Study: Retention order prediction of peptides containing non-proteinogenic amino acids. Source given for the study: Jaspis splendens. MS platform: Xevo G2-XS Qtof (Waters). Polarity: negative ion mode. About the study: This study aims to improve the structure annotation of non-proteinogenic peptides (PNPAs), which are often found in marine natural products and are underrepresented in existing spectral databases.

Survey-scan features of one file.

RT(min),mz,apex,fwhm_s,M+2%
0.90,195.811,1.7e3,3,-
0.91,197.808,2.8e3,3,-
0.91,199.805,1.3e3,3,-
0.94,197.805,1.1e3,1,-
0.94,197.813,6.9e2,1,-
0.97,145.930,6.1e2,3,-
1.25,112.989,5.9e2,1,-
1.28,112.985,2.4e3,3,-
1.28,112.990,1.4e3,1,-
1.28,68.995,8.8e2,1,-
1.41,145.930,5.9e2,2,-
1.76,145.931,6.8e2,2,-
1.91,145.933,7.7e2,1,-
2.63,703.215,6.6e2,2,-
2.65,703.219,7.5e2,1,-
2.66,772.164,6.4e2,1,-
2.67,1447.438,7.9e2,0,-
2.67,772.678,6.3e2,1,-
2.68,701.217,8.8e3,3,-
2.68,772.173,6.0e2,2,-
2.68,724.210,1.6e3,2,-
2.68,1449.455,6.7e2,1,-
2.68,722.709,2.9e3,3,-
2.68,702.715,3.8e3,3,-
2.69,700.715,1.2e4,3,-
2.69,1446.408,7.8e2,2,-
2.69,1446.427,6.5e2,2,-
2.70,723.713,2.8e3,3,-
2.70,772.666,7.4e2,3,-
2.70,724.711,9.3e2,2,-
2.70,773.668,7.3e2,4,-
2.71,703.207,9.1e2,2,-
2.73,723.215,7.1e2,1,-
2.75,702.199,6.2e2,1,-
2.80,702.209,6.8e2,2,-
2.85,701.227,7.0e2,1,-
2.87,700.712,6.7e2,1,-
3.11,1085.438,1.3e3,1,-
3.11,540.714,3.4e3,3,-
3.12,541.718,1.2e3,1,-
3.12,1128.436,5.7e3,3,28
3.12,1082.430,1.7e4,3,29
3.15,541.226,7.8e2,2,-
3.16,1084.425,1.8e3,1,-
3.16,642.300,7.3e2,1,-
3.17,1129.416,6.6e2,1,-
3.17,1129.462,6.0e2,1,-
3.17,541.217,8.1e2,1,-
3.18,541.213,7.3e2,1,-
3.18,642.313,1.4e3,2,-
3.20,541.218,5.9e2,2,-
3.23,1084.434,7.1e2,2,-
3.24,642.311,4.4e3,2,7
3.26,1082.429,1.5e3,1,-
3.27,628.326,8.8e2,2,-
3.37,1082.434,6.6e2,2,-
3.40,921.353,7.4e2,1,-
3.40,931.327,1.2e3,3,-
3.40,918.350,3.1e4,3,-
3.41,899.345,6.0e2,1,19
3.41,1835.720,8.5e2,1,-
3.41,932.325,8.0e2,2,-
3.41,917.347,6.6e4,3,-
3.41,919.350,1.2e4,3,6
3.41,965.339,7.9e2,2,25
3.41,1017.261,9.5e2,2,-
3.41,1016.274,8.2e2,1,-
3.41,1837.713,6.6e2,2,-
3.42,1835.695,1.0e3,1,-
3.42,1017.274,9.4e2,3,-
3.42,1835.708,6.4e2,1,-
3.43,1035.286,7.2e2,1,-
3.44,1016.257,7.7e2,1,-
3.48,918.376,7.0e2,1,-
3.60,231.069,2.4e4,3,5
4.19,794.453,6.9e2,2,-
4.22,794.464,1.3e3,2,-
4.24,794.449,7.2e2,2,-
4.25,794.462,7.4e2,1,-
4.30,696.863,7.0e2,1,-
4.30,702.861,9.9e2,1,-
4.32,695.852,1.4e3,3,-
4.37,702.859,7.2e2,2,-
4.39,696.364,6.1e2,1,-
4.41,702.853,6.2e2,1,-
4.42,702.875,7.0e2,1,-
4.43,696.357,1.7e3,2,-
4.44,703.866,9.1e2,1,-
4.45,695.852,1.8e3,4,-
4.46,1407.762,7.4e2,0,-
4.46,704.366,8.8e2,1,-
4.46,1392.708,7.2e2,4,-
4.46,696.351,1.4e3,1,-
4.46,710.868,6.4e2,0,-
4.46,1408.712,8.0e2,1,-
4.48,710.371,1.8e3,6,7
4.48,729.822,7.4e2,3,-
4.48,1420.731,1.1e3,1,-
4.49,1407.730,4.3e3,4,19
4.49,709.870,2.2e3,4,-
4.49,710.862,8.0e2,1,-
4.49,704.361,1.7e3,3,-
4.50,702.861,1.1e4,5,5
4.50,1420.750,1.0e3,2,-
4.50,703.363,8.8e3,5,-
4.50,1406.726,5.5e3,4,-
4.50,1421.734,8.3e2,2,-
4.50,729.315,7.6e2,1,-
4.51,730.321,7.4e2,2,-
4.52,710.873,1.0e3,2,-
4.52,704.366,1.1e3,2,-
4.55,1420.740,6.7e2,2,-
4.58,710.367,9.1e2,2,-
4.59,704.357,8.0e2,1,-
4.60,709.876,6.8e2,1,-
4.60,729.814,6.2e2,3,-
4.62,1408.718,9.9e2,2,-
4.62,704.365,1.1e3,3,-
4.63,1406.726,3.5e3,5,-
4.64,1407.727,2.4e3,4,-
4.64,736.333,5.9e2,1,-
4.64,1407.755,1.5e3,2,-
4.64,704.356,7.4e2,1,-
4.65,737.322,6.6e2,1,-
4.66,736.317,1.0e3,2,-
4.67,1420.742,2.9e4,4,37
4.67,710.371,2.2e4,5,-
4.67,736.827,1.4e3,4,-
4.67,711.864,1.4e3,1,-
4.68,709.869,2.8e4,5,-
4.68,711.887,8.1e2,3,-
4.68,1408.709,5.9e2,2,-
4.68,1406.700,9.8e2,3,-
4.68,703.872,7.1e2,2,-
4.71,736.327,1.2e3,3,-
4.71,737.829,6.2e2,4,-
4.72,737.328,8.2e2,5,-
4.72,711.371,2.3e3,2,-
4.72,703.861,9.1e2,5,-
4.73,1423.724,7.6e2,1,-
4.74,1406.732,8.8e2,4,-
4.74,1422.776,1.1e3,1,-
4.74,736.834,7.1e2,1,-
4.76,736.826,8.2e2,1,-
4.76,1422.773,1.5e3,0,-
4.76,1422.733,1.0e3,1,-
4.77,702.881,8.2e2,2,-
4.78,703.870,6.5e2,2,-
4.81,1422.739,8.7e2,3,-
4.83,1421.734,1.1e3,1,-
4.83,1406.721,7.0e2,3,32
4.84,711.363,6.9e2,3,-
4.85,1421.735,9.2e2,1,-
4.85,703.860,7.9e2,1,-
4.86,710.881,1.5e3,1,-
4.86,1421.751,1.2e3,1,15
4.87,703.360,8.8e2,3,-
4.87,702.861,1.2e3,3,-
4.90,1420.773,8.2e2,1,-
4.92,1421.769,8.2e2,1,-
4.95,702.861,1.1e3,2,-
4.96,1420.770,7.1e2,1,-
4.96,1420.731,7.0e2,1,-
4.97,710.871,1.1e3,2,-
4.98,1420.749,7.8e2,1,-
5.02,1420.728,6.9e2,2,-
5.02,710.869,1.0e3,5,-
5.03,710.377,1.4e3,1,-
5.06,116.929,6.7e2,1,-
5.07,116.930,6.3e2,2,-
5.08,594.283,7.4e2,1,-
5.08,1420.741,6.0e2,4,-
5.09,709.863,1.7e3,1,-
5.09,705.361,6.1e2,2,-
5.11,116.928,5.9e2,4,-
5.11,710.871,7.2e2,4,-
5.12,704.862,8.8e2,1,-
5.12,734.878,6.3e2,2,-
5.13,705.352,6.4e2,3,-
5.15,710.369,1.3e3,3,-
5.20,725.876,9.5e2,1,-
5.24,116.928,5.9e2,2,-
5.24,710.371,9.1e2,2,-
5.30,116.927,7.4e2,0,-
5.31,709.867,1.0e3,3,-
5.33,710.357,6.0e2,1,-
5.37,709.867,1.1e3,1,-
5.38,710.366,7.4e2,3,-
5.41,709.868,8.7e2,1,-
5.43,710.374,7.2e2,1,-
5.51,710.369,6.7e2,1,-
5.53,116.929,7.0e2,3,-
5.57,710.376,6.6e2,1,-
5.61,116.929,6.0e2,3,-
5.63,116.925,6.0e2,1,-
5.69,116.927,6.2e2,2,-
5.76,116.931,7.0e2,2,-
5.76,116.928,5.9e2,3,-
5.81,709.862,6.6e2,1,-
5.89,709.852,1.5e3,2,-
5.89,709.839,7.3e2,1,-
5.90,709.344,1.4e3,1,-
5.90,709.859,1.7e3,4,-
5.91,709.851,1.7e3,3,-
5.91,709.352,2.0e3,4,-
5.91,709.876,8.2e2,2,-
5.92,709.370,1.0e3,1,-
5.93,116.929,7.2e2,1,-
5.94,710.365,6.3e2,1,-
5.95,709.365,7.8e2,1,-
5.99,116.927,8.2e2,2,-
6.01,708.351,1.3e3,2,-
6.01,708.842,9.7e2,3,-
6.04,708.339,6.6e2,1,-
6.22,709.851,6.4e2,2,-
6.22,116.929,8.3e2,2,-
6.28,825.349,8.5e2,1,-
6.29,824.856,6.5e2,2,-
6.30,242.176,2.4e3,3,-
6.30,824.840,9.2e2,2,-
6.31,116.928,8.8e2,5,-
6.32,825.850,6.0e2,2,-
6.33,242.172,9.2e2,2,-
6.33,116.929,8.4e2,2,-
6.36,116.927,9.1e2,1,-
6.39,116.925,6.3e2,1,-
6.43,716.848,8.1e2,1,-
6.44,717.373,7.3e2,2,-
6.44,717.360,1.3e3,4,-
6.45,716.860,1.6e3,3,-
6.49,116.928,1.0e3,5,-
6.53,835.320,6.3e2,1,-
6.54,833.344,1.0e3,1,-
6.55,835.298,9.8e2,1,-
6.55,837.818,6.1e2,1,-
6.55,817.350,7.3e2,5,-
6.56,823.836,6.5e2,1,-
6.57,808.851,7.9e4,5,-
6.57,833.342,1.4e3,3,-
6.57,824.845,1.3e3,5,-
6.57,1618.705,3.1e4,3,42
6.57,811.844,7.2e2,2,-
6.57,837.811,6.4e2,2,-
6.57,810.355,1.3e4,5,-
6.57,810.854,5.0e3,5,-
6.58,835.308,1.4e3,3,-
6.58,816.861,8.7e2,2,-
6.58,1620.208,7.1e2,1,-
6.58,836.811,1.2e3,5,-
6.58,800.344,6.8e2,4,-
6.58,824.867,6.5e2,1,-
6.59,836.306,1.2e3,4,-
6.59,837.329,6.2e2,1,-
6.59,799.846,8.8e2,3,-
6.59,816.360,1.6e3,1,-
6.59,1619.207,8.3e2,1,-
6.60,835.813,1.7e3,3,-
6.60,816.334,8.9e2,1,-
6.60,833.847,7.4e2,2,-
6.60,811.353,2.1e3,4,-
6.60,811.371,9.4e2,2,-
6.60,1622.709,8.3e2,1,-
6.60,811.847,6.7e2,3,-
6.61,825.350,8.5e2,1,-
6.61,816.346,1.7e3,3,-
6.61,833.332,1.1e3,1,-
6.61,836.321,8.5e2,3,-
6.61,116.930,9.2e2,1,-
6.61,815.844,2.1e3,4,8
6.61,832.840,2.0e3,3,-
6.61,835.309,1.3e3,2,-
6.62,817.350,7.2e2,0,-
6.62,833.319,6.7e2,1,-
6.62,800.837,8.6e2,1,-
6.62,825.348,6.6e2,2,-
6.63,816.335,1.1e3,1,-
6.63,1620.698,1.3e3,1,27
6.64,811.339,9.4e2,3,-
6.64,823.841,6.1e2,3,-
6.64,800.346,2.9e3,4,-
6.64,833.857,6.4e2,1,-
6.64,799.845,3.7e3,3,15
6.65,833.854,7.9e2,1,-
6.65,1601.688,6.5e2,2,-
6.65,816.835,9.9e2,1,-
6.65,833.339,1.5e3,1,-
6.66,815.863,9.0e2,1,-
6.66,811.352,1.1e3,3,-
6.66,815.832,1.0e3,2,-
6.66,824.837,6.9e2,3,-
6.66,816.361,1.3e3,2,-
6.66,1618.668,6.4e2,1,-
6.67,816.846,9.0e2,1,-
6.67,116.925,7.1e2,1,-
6.67,1618.703,1.7e3,2,-
6.68,800.336,1.1e3,1,-
6.68,810.871,7.4e2,1,-
6.70,1618.711,8.6e2,1,-
6.71,1619.729,8.2e2,1,-
6.71,833.351,9.3e2,2,-
6.72,810.834,7.5e2,1,-
6.72,824.853,5.9e2,1,-
6.72,1618.705,7.1e2,4,-
6.73,832.838,1.0e3,4,-
6.74,811.354,8.0e2,3,-
6.79,816.349,6.5e2,3,-
6.79,811.351,7.4e2,1,-
6.79,833.336,7.2e2,1,-
6.81,810.845,6.8e2,3,-
6.81,809.866,1.4e3,1,-
6.82,811.349,6.1e2,2,-
6.82,815.844,6.1e2,2,-
6.84,116.928,1.2e3,6,-
6.85,538.256,5.9e2,1,-
6.85,815.834,7.1e2,4,-
6.86,538.247,9.2e2,2,-
6.86,810.852,7.4e2,1,-
6.87,832.838,6.0e2,1,-
6.88,116.929,9.9e2,1,-
6.90,538.255,7.1e2,1,-
6.91,811.343,6.4e2,1,-
6.91,809.351,1.8e3,7,-
6.93,809.849,7.3e2,1,-
6.93,833.345,5.9e2,3,-
6.94,809.362,1.9e3,1,-
6.96,809.854,8.3e2,1,-
6.97,808.861,1.4e3,1,-
6.98,832.848,7.5e2,1,-
6.98,808.849,1.7e3,8,-
6.98,809.340,1.0e3,1,-
7.03,809.859,5.9e2,1,-
7.04,116.930,1.0e3,1,-
7.04,809.344,1.2e3,1,35
7.05,809.355,1.1e3,2,-
7.06,809.852,6.3e2,2,-
7.09,809.349,1.1e3,2,34
7.10,809.355,1.4e3,1,-
7.14,809.340,6.0e2,1,-
7.14,808.849,1.0e3,3,-
7.15,809.364,6.6e2,1,-
7.23,809.339,6.0e2,1,-
7.26,809.358,6.4e2,4,-
7.27,243.161,6.1e2,3,-
7.31,808.855,8.1e2,1,-
7.34,808.853,7.3e2,1,-
7.37,809.344,6.9e2,2,-
7.49,116.931,1.1e3,1,-
7.51,809.347,6.9e2,1,-
7.58,116.932,1.2e3,1,-
7.59,116.924,7.6e2,1,-
7.63,554.288,1.1e3,1,-
7.65,539.252,8.1e2,2,-
7.65,538.248,2.4e3,3,-
7.66,554.267,1.2e4,4,-
7.66,407.172,3.6e3,4,-
7.66,408.167,1.1e3,1,-
7.67,651.181,9.5e2,2,-
7.67,543.239,1.1e3,3,-
7.67,116.928,2.5e3,5,-
7.67,406.170,1.4e4,4,-
7.67,606.186,1.4e3,2,-
7.67,552.265,1.2e5,4,-
7.68,544.232,1.7e3,2,-
7.68,408.170,9.5e2,2,-
7.68,506.259,2.1e4,4,-
7.68,542.236,3.6e3,3,-
7.68,555.265,2.7e3,4,-
7.68,408.162,7.7e2,1,-
7.69,651.187,6.8e2,1,-
7.69,808.867,6.1e2,1,-
7.69,100.934,6.4e2,1,-
7.70,606.185,8.3e2,1,-
7.71,508.269,8.2e2,1,-
7.71,542.229,1.2e3,1,-
7.72,555.258,8.1e2,1,-
7.72,554.283,1.9e3,1,-
7.72,407.177,9.8e2,1,-
7.87,100.933,7.1e2,1,-
7.88,538.248,2.1e3,4,8
7.92,116.924,7.3e2,1,-
8.02,116.924,6.5e2,1,-
8.05,721.318,7.1e2,1,-
8.06,116.925,1.3e3,1,-
8.18,100.933,5.9e2,1,-
8.22,100.932,6.2e2,2,-
8.23,116.935,6.6e2,1,-
8.37,100.932,9.3e2,2,-
8.49,311.168,6.5e2,2,-
8.55,311.168,9.5e2,1,-
8.56,311.165,9.0e2,3,-
8.58,116.933,7.1e2,1,-
8.61,100.933,6.4e2,1,-
8.62,100.936,6.5e2,1,-
8.65,116.928,2.0e3,29,-
8.73,311.169,1.7e3,9,-
8.77,100.933,6.8e2,5,-
8.81,311.168,2.2e3,6,-
8.81,116.935,6.0e2,1,-
8.87,311.168,1.8e3,8,-
8.96,100.933,6.7e2,3,-
